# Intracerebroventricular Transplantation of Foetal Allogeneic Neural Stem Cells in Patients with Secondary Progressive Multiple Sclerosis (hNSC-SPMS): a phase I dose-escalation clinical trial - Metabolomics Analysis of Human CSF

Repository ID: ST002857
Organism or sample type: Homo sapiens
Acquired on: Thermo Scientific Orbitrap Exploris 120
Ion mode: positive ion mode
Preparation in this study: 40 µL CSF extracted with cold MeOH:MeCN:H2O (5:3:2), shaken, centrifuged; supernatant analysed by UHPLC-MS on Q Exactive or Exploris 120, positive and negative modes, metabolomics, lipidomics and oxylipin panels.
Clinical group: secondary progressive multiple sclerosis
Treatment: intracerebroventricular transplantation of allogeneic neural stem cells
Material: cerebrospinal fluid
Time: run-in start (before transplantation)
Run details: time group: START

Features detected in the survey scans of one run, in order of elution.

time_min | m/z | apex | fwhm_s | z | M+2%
1.84 | 211.130 | 4.2e5 | 1 | - | -
1.84 | 95.061 | 3.9e5 | 4 | - | -
1.84 | 186.956 | 3.8e5 | 3 | - | -
1.84 | 215.125 | 3.5e5 | 1 | - | -
1.84 | 199.988 | 3.2e5 | 3 | - | -
1.84 | 171.138 | 2.9e5 | 2 | - | -
1.84 | 185.128 | 2.6e5 | 1 | - | -
1.84 | 176.972 | 2.3e5 | 2 | - | -
1.84 | 171.993 | 2.0e5 | 3 | - | -
1.84 | 181.072 | 1.8e5 | 6 | - | -
1.84 | 299.258 | 1.6e5 | 16 | - | -
1.84 | 459.257 | 1.5e5 | 2 | - | -
1.84 | 189.149 | 1.4e5 | 1 | - | -
1.84 | 437.276 | 1.3e5 | 1 | - | -
1.84 | 253.141 | 1.2e5 | 2 | - | -
1.84 | 253.216 | 1.1e5 | 16 | - | -
1.84 | 158.003 | 1.0e5 | 4 | - | -
1.84 | 84.081 | 9.4e4 | 5 | - | -
1.84 | 239.175 | 8.7e4 | 1 | - | -
1.84 | 200.972 | 8.0e4 | 14 | - | -
1.84 | 172.977 | 5.6e4 | 5 | - | -
1.85 | 331.284 | 6.6e5 | 19 | 1 | -
1.85 | 127.039 | 2.9e5 | 10 | - | -
1.85 | 119.086 | 2.6e5 | 16 | - | -
1.85 | 170.118 | 2.2e5 | 1 | - | -
1.85 | 190.979 | 1.6e5 | 7 | - | -
1.85 | 102.055 | 1.5e5 | 11 | - | -
1.85 | 130.159 | 1.5e5 | 21 | - | -
1.85 | 115.076 | 1.3e5 | 1 | - | -
1.85 | 121.065 | 1.3e5 | 9 | - | -
1.85 | 283.188 | 1.3e5 | 2 | - | -
1.85 | 130.967 | 9.3e4 | 3 | - | -
1.85 | 192.976 | 8.9e4 | 6 | - | -
1.85 | 170.469 | 8.9e4 | 7 | - | -
1.85 | 737.732 | 8.4e4 | 3 | - | -
1.85 | 143.034 | 7.9e4 | 11 | - | -
1.85 | 112.519 | 7.2e4 | 5 | - | -
1.85 | 269.138 | 6.8e4 | 3 | - | -
1.85 | 155.070 | 6.8e4 | 6 | - | -
1.85 | 151.950 | 6.8e4 | 4 | - | -
1.85 | 148.977 | 6.0e4 | 2 | - | -
1.85 | 156.966 | 5.9e4 | 2 | - | -
1.85 | 385.220 | 5.2e5 | 1 | - | -
1.85 | 329.160 | 5.1e5 | 17 | - | -
1.85 | 363.238 | 4.3e5 | 1 | - | -
1.85 | 313.274 | 3.3e5 | 17 | - | -
1.85 | 269.172 | 3.1e5 | 1 | - | -
1.85 | 271.227 | 2.9e5 | 16 | 1 | -
1.85 | 343.212 | 2.1e5 | 16 | - | -
1.85 | 169.084 | 1.8e5 | 1 | - | -
1.85 | 153.127 | 1.1e5 | 1 | - | -
1.85 | 255.157 | 1.1e5 | 2 | - | -
1.85 | 273.097 | 1.0e5 | 11 | - | -
1.85 | 218.079 | 7.0e4 | 1 | - | -
1.85 | 282.279 | 6.0e4 | 1 | - | -
1.85 | 111.039 | 5.8e4 | 11 | - | -
1.86 | 213.142 | 5.7e5 | 2 | - | -
1.86 | 102.034 | 4.3e5 | 8 | - | -
1.86 | 113.017 | 1.1e5 | 16 | - | -
1.86 | 90.008 | 1.1e5 | 4 | - | -
1.86 | 267.120 | 9.7e4 | 2 | - | -
1.86 | 185.081 | 8.7e4 | 3 | - | -
1.86 | 102.092 | 7.0e4 | 6 | - | -
1.86 | 448.291 | 6.7e4 | 7 | - | -
1.86 | 281.248 | 5.7e4 | 13 | - | -
1.86 | 199.144 | 3.5e5 | 1 | - | -
1.86 | 110.522 | 3.0e5 | 2 | - | -
1.86 | 269.211 | 1.6e5 | 17 | - | -
1.86 | 903.346 | 7.6e4 | 2 | - | -
1.86 | 99.012 | 7.2e4 | 4 | - | -
1.86 | 118.050 | 5.5e4 | 11 | - | -
1.87 | 209.128 | 3.1e5 | 3 | - | -
1.87 | 345.227 | 1.8e5 | 1 | - | -
1.87 | 359.316 | 1.4e5 | 19 | - | -
1.87 | 187.096 | 6.0e4 | 5 | - | -
1.87 | 140.068 | 3.9e5 | 9 | - | -
1.87 | 257.168 | 1.5e5 | 2 | - | -
1.87 | 213.110 | 9.2e4 | 1 | - | -
1.87 | 169.122 | 8.3e4 | 4 | - | -
1.87 | 194.975 | 6.3e4 | 7 | - | -
1.87 | 147.031 | 6.0e4 | 4 | - | -
1.88 | 84.044 | 2.3e5 | 12 | - | -
1.88 | 144.066 | 1.5e5 | 14 | - | -
1.88 | 256.264 | 1.3e5 | 14 | - | -
1.88 | 102.509 | 9.4e4 | 6 | - | -
1.88 | 295.115 | 8.7e4 | 3 | - | -
1.88 | 152.047 | 8.3e4 | 7 | - | -
1.88 | 73.065 | 7.8e4 | 1 | - | -
1.88 | 114.055 | 6.9e4 | 10 | - | -
1.88 | 99.014 | 2.6e5 | 4 | - | -
1.88 | 321.131 | 2.4e5 | 1 | - | -
1.88 | 156.991 | 1.4e5 | 8 | - | -
1.88 | 297.242 | 1.3e5 | 17 | - | -
1.88 | 110.060 | 1.1e5 | 1 | - | -
1.88 | 303.058 | 1.1e5 | 5 | - | -
1.88 | 299.149 | 1.1e5 | 1 | - | -
1.88 | 126.055 | 9.0e4 | 8 | - | -
1.88 | 157.988 | 7.4e4 | 6 | - | -
1.88 | 169.086 | 7.4e4 | 6 | - | -
1.88 | 767.093 | 6.6e4 | 3 | - | -
1.88 | 341.305 | 4.9e4 | 6 | - | -
1.88 | 764.090 | 4.8e4 | 1 | - | -
1.88 | 223.180 | 4.0e4 | 2 | - | -
1.89 | 149.117 | 6.2e5 | 1 | - | -
1.89 | 94.045 | 2.9e5 | 8 | - | -
1.89 | 111.522 | 2.4e5 | 9 | - | -
1.89 | 100.076 | 2.3e5 | 17 | - | -
1.89 | 485.113 | 2.2e5 | 13 | - | -
1.89 | 128.071 | 1.0e5 | 14 | - | -
1.89 | 283.115 | 8.5e4 | 3 | - | -
1.89 | 201.112 | 8.2e4 | 2 | - | -
1.89 | 143.107 | 5.9e4 | 4 | - | -
1.89 | 141.091 | 5.6e4 | 8 | - | -
1.89 | 297.131 | 5.3e4 | 5 | - | -
1.89 | 158.081 | 5.2e4 | 13 | - | -
1.89 | 862.601 | 4.9e4 | 2 | - | -
1.89 | 487.110 | 4.7e4 | 12 | - | -
1.89 | 241.106 | 4.5e4 | 4 | - | -
1.89 | 115.039 | 4.4e4 | 6 | - | -
1.89 | 118.086 | 7.1e5 | 17 | - | -
1.89 | 111.519 | 3.7e5 | 13 | - | -
1.89 | 197.128 | 3.3e5 | 2 | - | -
1.89 | 97.515 | 2.9e5 | 15 | - | -
1.89 | 194.115 | 2.6e5 | 2 | - | -
1.89 | 172.133 | 1.8e5 | 4 | - | -
1.89 | 283.263 | 1.0e5 | 16 | - | -
1.89 | 411.094 | 9.5e4 | 5 | - | -
1.89 | 94.502 | 5.9e4 | 3 | - | -
1.89 | 173.030 | 5.0e4 | 3 | - | -
1.89 | 165.091 | 4.5e4 | 6 | - | -
1.89 | 94.546 | 4.2e4 | 4 | - | -
1.89 | 115.964 | 1.3e5 | 8 | - | -
1.89 | 281.172 | 1.1e5 | 3 | - | -
1.89 | 124.039 | 8.4e4 | 8 | - | -
1.89 | 862.853 | 6.5e4 | 2 | - | -
1.89 | 146.081 | 6.0e4 | 11 | - | -
1.89 | 178.991 | 5.9e4 | 7 | - | -
1.89 | 209.115 | 5.9e4 | 6 | - | -
1.89 | 181.086 | 4.9e4 | 5 | - | -
1.89 | 170.118 | 4.9e4 | 6 | - | -
1.89 | 237.221 | 4.2e4 | 8 | - | -
1.89 | 239.237 | 4.1e4 | 5 | - | -
1.90 | 215.125 | 5.7e5 | 1 | - | -
1.90 | 99.014 | 2.8e5 | 2 | - | -
1.90 | 265.105 | 1.1e5 | 3 | - | -
1.90 | 207.138 | 1.0e5 | 1 | - | -
1.90 | 112.520 | 8.5e4 | 6 | - | -
1.90 | 217.180 | 8.5e4 | 2 | - | -
1.90 | 116.107 | 6.1e4 | 2 | - | -
1.90 | 311.147 | 5.5e4 | 4 | - | -
1.90 | 279.232 | 4.8e4 | 15 | - | -
1.90 | 127.075 | 4.0e4 | 2 | - | -
1.90 | 157.013 | 4.0e4 | 5 | - | -
1.90 | 273.167 | 3.7e5 | 1 | - | -
1.90 | 109.101 | 1.1e5 | 1 | - | -
1.90 | 223.169 | 1.0e5 | 1 | - | -
1.90 | 251.185 | 9.6e4 | 1 | - | -
1.90 | 863.102 | 7.1e4 | 2 | - | -
1.90 | 225.112 | 4.7e4 | 4 | - | -
1.91 | 213.160 | 6.9e5 | 1 | - | -
1.91 | 114.017 | 1.0e5 | 9 | - | -
1.91 | 179.106 | 4.4e4 | 8 | - | -
1.91 | 137.133 | 2.5e5 | 1 | - | -
1.91 | 131.974 | 1.8e5 | 12 | - | -
1.91 | 211.131 | 1.6e5 | 1 | - | -
1.91 | 153.127 | 1.3e5 | 1 | - | -
1.91 | 68.993 | 1.0e5 | 15 | - | -
1.91 | 93.504 | 8.7e4 | 8 | - | -
1.91 | 271.152 | 4.2e4 | 1 | - | -
1.91 | 237.109 | 4.1e4 | 2 | - | -
1.92 | 246.243 | 6.9e5 | 1 | - | -
1.92 | 175.034 | 3.6e5 | 3 | - | -
1.92 | 441.246 | 2.6e5 | 2 | - | -
1.92 | 77.999 | 1.2e5 | 14 | - | -
1.92 | 445.277 | 1.1e5 | 2 | - | -
1.92 | 135.117 | 8.6e4 | 1 | - | -
1.92 | 235.094 | 6.9e4 | 1 | - | -
1.92 | 227.128 | 6.1e4 | 6 | - | -
1.92 | 285.204 | 5.9e4 | 2 | - | -
1.92 | 311.009 | 5.9e4 | 2 | - | -
1.92 | 155.993 | 4.3e4 | 3 | - | -
1.92 | 253.104 | 4.2e4 | 2 | - | -
1.92 | 118.528 | 2.2e5 | 18 | - | -
1.92 | 198.149 | 1.9e5 | 1 | - | -
1.92 | 90.008 | 1.7e5 | 4 | - | -
1.92 | 87.004 | 7.1e4 | 11 | - | -
1.92 | 253.142 | 4.9e4 | 6 | - | -
1.92 | 285.131 | 4.2e4 | 2 | - | -
1.93 | 628.195 | 4.0e5 | 3 | 1 | -
1.93 | 171.014 | 3.4e5 | 1 | - | -
1.93 | 194.030 | 3.0e5 | 1 | - | -
1.93 | 554.176 | 2.8e5 | 16 | - | -
1.93 | 327.217 | 1.2e5 | 2 | - | -
1.93 | 239.162 | 1.2e5 | 3 | - | -
1.93 | 314.233 | 1.1e5 | 1 | - | -
1.93 | 269.138 | 9.6e4 | 2 | - | -
1.93 | 277.105 | 5.6e4 | 4 | - | -
1.93 | 480.157 | 5.5e4 | 17 | - | -
1.93 | 157.122 | 3.9e4 | 4 | - | -
1.93 | 367.209 | 2.9e5 | 2 | - | -
1.93 | 99.014 | 2.4e5 | 2 | - | -
1.93 | 127.112 | 1.2e5 | 4 | - | -
1.93 | 227.164 | 1.0e5 | 1 | - | -
1.93 | 291.196 | 9.7e4 | 1 | - | -
1.93 | 781.229 | 7.4e4 | 2 | - | -
1.93 | 359.028 | 6.7e4 | 2 | - | -
1.93 | 631.193 | 6.6e4 | 13 | - | -
1.93 | 353.157 | 4.6e4 | 7 | - | -
1.93 | 265.141 | 4.5e4 | 5 | - | -
1.93 | 197.000 | 4.4e4 | 1 | - | -
1.93 | 311.220 | 4.2e4 | 4 | - | -
1.93 | 151.075 | 4.0e4 | 4 | - | -
1.93 | 153.055 | 3.9e5 | 1 | - | -
1.93 | 345.227 | 3.0e5 | 1 | - | -
1.93 | 158.063 | 2.9e5 | 1 | - | -
1.93 | 267.157 | 2.9e5 | 2 | - | -
1.93 | 265.035 | 1.5e5 | 1 | - | -
1.93 | 287.017 | 1.4e5 | 1 | - | -
1.93 | 112.528 | 8.3e4 | 12 | - | -
1.93 | 145.122 | 8.3e4 | 4 | - | -
1.93 | 223.094 | 7.4e4 | 2 | - | -
1.93 | 417.032 | 6.6e4 | 1 | - | -
1.93 | 185.117 | 4.0e4 | 3 | - | -
1.94 | 199.169 | 2.1e5 | 1 | - | -
1.94 | 283.030 | 1.6e5 | 2 | - | -
1.94 | 88.509 | 1.6e5 | 12 | - | -
1.94 | 132.102 | 8.9e4 | 16 | - | -
1.94 | 110.060 | 8.5e4 | 2 | - | -
1.94 | 132.531 | 8.4e4 | 14 | - | -
1.94 | 139.963 | 5.6e4 | 2 | - | -
1.94 | 199.096 | 4.5e4 | 3 | - | -
1.94 | 150.044 | 7.3e5 | 1 | - | -
1.94 | 302.020 | 4.4e5 | 1 | - | -
1.94 | 166.112 | 3.8e5 | 1 | - | -
1.94 | 169.035 | 3.8e5 | 1 | - | -
1.94 | 223.988 | 3.4e5 | 18 | - | -
1.94 | 158.964 | 3.2e5 | 1 | - | -
1.94 | 159.969 | 2.9e5 | 1 | - | -
1.94 | 192.051 | 2.2e5 | 1 | - | -
1.94 | 151.024 | 2.1e5 | 1 | - | -
1.94 | 207.087 | 2.1e5 | 1 | - | -
1.94 | 172.956 | 1.9e5 | 10 | - | -
1.94 | 135.003 | 1.8e5 | 1 | - | -
1.94 | 180.990 | 1.5e5 | 1 | - | -
1.94 | 195.993 | 1.3e5 | 14 | - | -
1.94 | 174.040 | 1.1e5 | 1 | - | -
1.94 | 139.988 | 9.6e4 | 11 | - | -
1.94 | 181.988 | 9.5e4 | 1 | - | -
1.94 | 331.217 | 9.5e4 | 1 | - | -
1.94 | 186.981 | 9.5e4 | 3 | - | -
1.94 | 252.046 | 9.3e4 | 1 | - | -
1.94 | 185.983 | 8.2e4 | 2 | - | -
1.94 | 80.948 | 7.7e4 | 1 | - | -
1.94 | 208.082 | 7.4e4 | 1 | - | -
1.94 | 187.133 | 6.3e4 | 2 | - | -
1.94 | 239.128 | 5.3e4 | 4 | - | -
1.94 | 201.991 | 5.2e4 | 4 | - | -
1.94 | 183.987 | 5.2e4 | 6 | - | -
1.94 | 313.162 | 5.2e4 | 2 | - | -
1.94 | 636.148 | 4.9e4 | 17 | - | -
1.95 | 279.120 | 2.1e5 | 2 | - | -
1.95 | 269.139 | 9.5e4 | 9 | - | -
1.95 | 235.133 | 8.7e4 | 1 | - | -
1.95 | 174.953 | 7.3e4 | 8 | - | -
1.95 | 274.165 | 6.5e4 | 1 | - | -
1.95 | 126.972 | 5.8e4 | 12 | - | -
1.95 | 130.050 | 5.6e4 | 11 | - | -
1.95 | 285.242 | 5.5e4 | 12 | - | -
1.95 | 90.055 | 5.2e4 | 10 | - | -
1.95 | 153.091 | 4.9e4 | 8 | - | -
1.95 | 243.195 | 4.3e4 | 4 | - | -
1.95 | 281.100 | 4.1e4 | 2 | - | -
1.95 | 361.222 | 2.5e5 | 16 | - | -
1.95 | 634.151 | 1.8e5 | 18 | - | -
1.95 | 331.209 | 1.5e5 | 1 | - | -
1.95 | 247.227 | 9.9e4 | 1 | - | -
1.95 | 510.356 | 6.6e4 | 4 | - | -
1.95 | 128.107 | 5.9e4 | 5 | - | -
1.95 | 207.018 | 5.9e4 | 16 | - | -
1.95 | 145.979 | 5.7e4 | 13 | - | -
1.95 | 344.215 | 5.5e4 | 13 | - | -
1.95 | 94.502 | 4.5e4 | 2 | - | -
1.96 | 109.023 | 4.0e5 | 15 | - | -
1.96 | 371.240 | 2.1e5 | 1 | - | -
1.96 | 107.070 | 1.7e5 | 2 | - | -
1.96 | 227.175 | 1.2e5 | 1 | - | -
1.96 | 313.237 | 1.0e5 | 1 | - | -
1.96 | 314.277 | 7.1e4 | 18 | - | -
1.96 | 89.060 | 6.9e4 | 2 | - | -
1.96 | 293.136 | 6.9e4 | 6 | - | -
1.96 | 281.136 | 5.9e4 | 5 | - | -
1.96 | 207.099 | 5.9e4 | 4 | - | -
1.96 | 160.097 | 4.6e4 | 6 | - | -
1.96 | 151.112 | 4.0e4 | 4 | - | -
1.96 | 349.162 | 3.9e4 | 5 | - | -
1.96 | 339.178 | 3.9e4 | 4 | - | -
1.96 | 193.122 | 3.7e4 | 3 | - | -
1.96 | 195.102 | 3.6e4 | 5 | - | -
1.96 | 131.534 | 2.0e5 | 16 | - | -
1.96 | 702.214 | 1.1e5 | 10 | - | -
1.96 | 251.125 | 9.0e4 | 2 | - | -
1.96 | 192.175 | 6.3e4 | 1 | - | -
1.96 | 365.157 | 4.7e4 | 7 | - | -
1.96 | 197.117 | 4.4e4 | 9 | - | -
1.96 | 101.096 | 4.3e4 | 6 | - | -
1.97 | 177.127 | 5.8e5 | 1 | - | -
1.97 | 367.209 | 3.0e5 | 2 | 1 | -
1.97 | 212.165 | 2.5e5 | 1 | - | -
1.97 | 159.117 | 2.0e5 | 1 | - | -
1.97 | 330.163 | 1.0e5 | 16 | - | -
1.97 | 215.128 | 7.9e4 | 1 | - | -
1.97 | 237.109 | 6.9e4 | 2 | - | -
1.97 | 337.162 | 5.9e4 | 7 | - | -
1.97 | 257.138 | 5.6e4 | 5 | - | -
1.97 | 239.089 | 5.1e4 | 1 | - | -
1.97 | 113.518 | 3.8e4 | 5 | - | -
1.97 | 207.159 | 2.4e5 | 1 | - | -
1.97 | 327.217 | 2.4e5 | 1 | - | -
1.97 | 267.120 | 9.6e4 | 2 | - | -
1.97 | 303.058 | 6.2e4 | 4 | - | -
1.97 | 282.279 | 5.9e4 | 15 | - | -
1.97 | 522.356 | 5.9e4 | 10 | - | -
1.97 | 381.189 | 4.1e4 | 6 | - | -
1.97 | 374.098 | 3.7e4 | 4 | - | -
1.98 | 121.966 | 2.9e5 | 13 | - | -
1.98 | 251.162 | 2.2e5 | 1 | - | -
1.98 | 349.259 | 1.7e5 | 2 | - | -
1.98 | 211.169 | 6.7e4 | 2 | - | -
1.98 | 127.075 | 5.4e4 | 4 | - | -
1.98 | 291.120 | 4.4e4 | 5 | - | -
1.98 | 115.073 | 5.9e5 | 1 | - | -
1.98 | 73.047 | 2.1e5 | 1 | - | -
1.98 | 91.057 | 1.8e5 | 1 | - | -
1.98 | 630.192 | 1.3e5 | 14 | - | -
1.98 | 131.089 | 1.0e5 | 1 | - | -
1.98 | 520.340 | 9.9e4 | 2 | - | -
1.98 | 152.107 | 7.8e4 | 2 | - | -
1.98 | 155.993 | 6.1e4 | 3 | - | -
1.98 | 223.130 | 6.1e4 | 3 | - | -
1.98 | 259.154 | 5.5e4 | 11 | - | -
1.98 | 309.204 | 4.7e4 | 2 | - | -
1.98 | 379.173 | 4.3e4 | 5 | - | -
1.98 | 99.014 | 2.8e5 | 3 | - | -
1.98 | 233.078 | 2.5e5 | 1 | - | -
1.98 | 90.008 | 1.9e5 | 2 | - | -
1.98 | 179.064 | 1.8e5 | 2 | - | -
1.98 | 217.081 | 1.1e5 | 2 | - | -
1.98 | 667.177 | 9.7e4 | 21 | - | -
1.98 | 279.156 | 5.2e4 | 4 | - | -
1.98 | 111.081 | 4.4e4 | 4 | - | -
1.99 | 183.078 | 2.5e5 | 1 | - | -
1.99 | 139.075 | 1.3e5 | 1 | - | -
1.99 | 307.152 | 7.7e4 | 5 | - | -
1.99 | 249.110 | 7.1e4 | 3 | - | -
1.99 | 213.185 | 4.8e4 | 2 | - | -
1.99 | 669.176 | 3.9e4 | 6 | - | -
1.99 | 224.989 | 3.9e4 | 9 | - | -
1.99 | 207.138 | 3.7e4 | 4 | - | -
1.99 | 350.223 | 2.9e5 | 1 | - | -
1.99 | 230.248 | 2.6e5 | 1 | - | -
1.99 | 376.202 | 2.3e5 | 1 | - | -
1.99 | 129.128 | 8.3e4 | 2 | - | -
1.99 | 383.204 | 7.0e4 | 16 | - | -
1.99 | 309.167 | 5.4e4 | 7 | - | -
1.99 | 225.149 | 4.6e4 | 6 | - | -
1.99 | 430.841 | 4.2e4 | 3 | - | -
2.00 | 110.522 | 6.2e5 | 15 | - | -
2.00 | 167.999 | 9.0e4 | 15 | - | -
2.00 | 323.147 | 8.3e4 | 2 | - | -
2.00 | 105.954 | 8.0e4 | 15 | - | -
2.00 | 152.995 | 7.5e4 | 14 | - | -
2.00 | 305.136 | 6.9e4 | 3 | - | -
2.00 | 171.102 | 6.3e4 | 5 | - | -
2.00 | 293.172 | 4.3e4 | 2 | - | -
2.00 | 161.096 | 3.2e5 | 1 | - | -
2.00 | 145.986 | 3.1e5 | 16 | - | -
2.00 | 109.522 | 2.3e5 | 16 | - | -
2.00 | 123.964 | 2.0e5 | 14 | - | -
2.00 | 222.146 | 1.7e5 | 1 | - | -
2.00 | 200.164 | 1.3e5 | 1 | - | -
2.00 | 99.081 | 1.1e5 | 1 | - | -
2.00 | 389.251 | 9.4e4 | 1 | - | -
2.00 | 594.158 | 9.0e4 | 20 | - | -
2.00 | 295.151 | 8.9e4 | 3 | - | -
2.00 | 288.253 | 7.5e4 | 1 | - | -
2.00 | 325.162 | 6.6e4 | 1 | - | -
2.00 | 112.519 | 6.2e4 | 3 | - | -
2.00 | 297.168 | 5.1e4 | 4 | - | -
2.00 | 611.169 | 5.0e4 | 6 | - | -
2.00 | 335.147 | 4.3e4 | 8 | - | -
2.00 | 351.178 | 4.2e4 | 6 | - | -
2.00 | 363.178 | 4.2e4 | 6 | - | -
2.00 | 303.253 | 3.9e4 | 10 | - | -
2.01 | 151.123 | 4.4e5 | 1 | - | -
2.01 | 369.264 | 1.2e5 | 2 | - | -
2.01 | 272.258 | 1.2e5 | 1 | - | -
2.01 | 561.128 | 8.6e4 | 16 | - | -
2.01 | 495.254 | 6.3e4 | 1 | - | -
2.01 | 241.180 | 5.8e4 | 4 | - | -
2.01 | 385.183 | 4.8e4 | 1 | - | -
